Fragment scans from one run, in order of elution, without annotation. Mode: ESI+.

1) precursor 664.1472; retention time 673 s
380.2471:581; 389.2540:999; 409.2685:729; 438.2919:931;
438.7951:496; 447.2955:839; 467.3097:665; 496.3317:577;
505.3391:667; 563.3814:500

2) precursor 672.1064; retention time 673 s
232.1142:105; 249.0698:107; 286.8840:104; 307.1048:103;
621.4150:100; 668.1227:303; 668.4614:999; 668.7969:904;
669.1286:362; 669.4619:195

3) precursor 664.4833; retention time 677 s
380.2464:816; 409.2721:975; 409.7714:719; 438.2881:802;
447.2948:930; 467.3110:999; 496.3334:826; 505.3376:808;
551.3307:725; 621.4229:824

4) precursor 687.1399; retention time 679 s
351.2300:54; 379.2371:41; 380.2499:73; 409.2640:50;
438.2923:66; 467.3117:45; 503.3297:43; 563.3831:69;
621.4198:53; 687.1385:999

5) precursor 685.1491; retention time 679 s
175.1312:641; 337.1039:779; 389.2524:670; 438.2889:999;
447.3030:872; 505.3359:751; 525.8669:519; 563.3824:566;
621.4204:647; 679.4644:774

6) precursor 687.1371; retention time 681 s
186.1256:40; 389.2525:49; 409.7731:37; 438.2950:40;
438.7888:41; 447.2958:54; 467.3119:64; 621.4214:66;
679.4583:55; 687.1385:999

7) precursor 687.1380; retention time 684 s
186.1239:45; 409.2686:50; 438.2908:45; 447.2906:43;
467.3093:57; 496.3319:40; 505.3361:38; 621.4197:43;
679.4651:51; 687.1389:999

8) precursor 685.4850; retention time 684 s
380.2449:452; 389.2540:670; 409.2744:999; 438.2904:844;
447.2967:674; 467.3055:707; 505.3371:848; 563.3837:698;
621.4201:768; 679.4595:549

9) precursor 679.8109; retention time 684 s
331.2122:200; 337.1068:367; 365.1378:999; 380.2475:239;
389.2520:205; 409.2726:312; 438.2895:302; 447.2966:210;
467.3122:273; 563.3821:165

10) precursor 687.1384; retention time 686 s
380.2464:31; 409.7773:28; 438.2898:44; 447.2961:34;
467.3125:36; 467.8145:29; 505.3325:33; 563.3801:34;
679.4622:55; 687.1379:999

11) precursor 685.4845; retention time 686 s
117.0907:842; 380.2438:740; 409.2694:905; 438.2870:721;
447.2966:999; 467.3080:956; 496.3321:810; 505.3387:924;
563.3771:867; 679.4650:977

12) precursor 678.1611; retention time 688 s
337.1060:468; 365.1369:999; 389.2523:216; 409.2687:372;
438.2878:362; 447.2939:260; 467.3144:381; 496.3317:333;
505.3448:192; 525.3499:219

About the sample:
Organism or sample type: Homo sapiens
MS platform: maXis
Study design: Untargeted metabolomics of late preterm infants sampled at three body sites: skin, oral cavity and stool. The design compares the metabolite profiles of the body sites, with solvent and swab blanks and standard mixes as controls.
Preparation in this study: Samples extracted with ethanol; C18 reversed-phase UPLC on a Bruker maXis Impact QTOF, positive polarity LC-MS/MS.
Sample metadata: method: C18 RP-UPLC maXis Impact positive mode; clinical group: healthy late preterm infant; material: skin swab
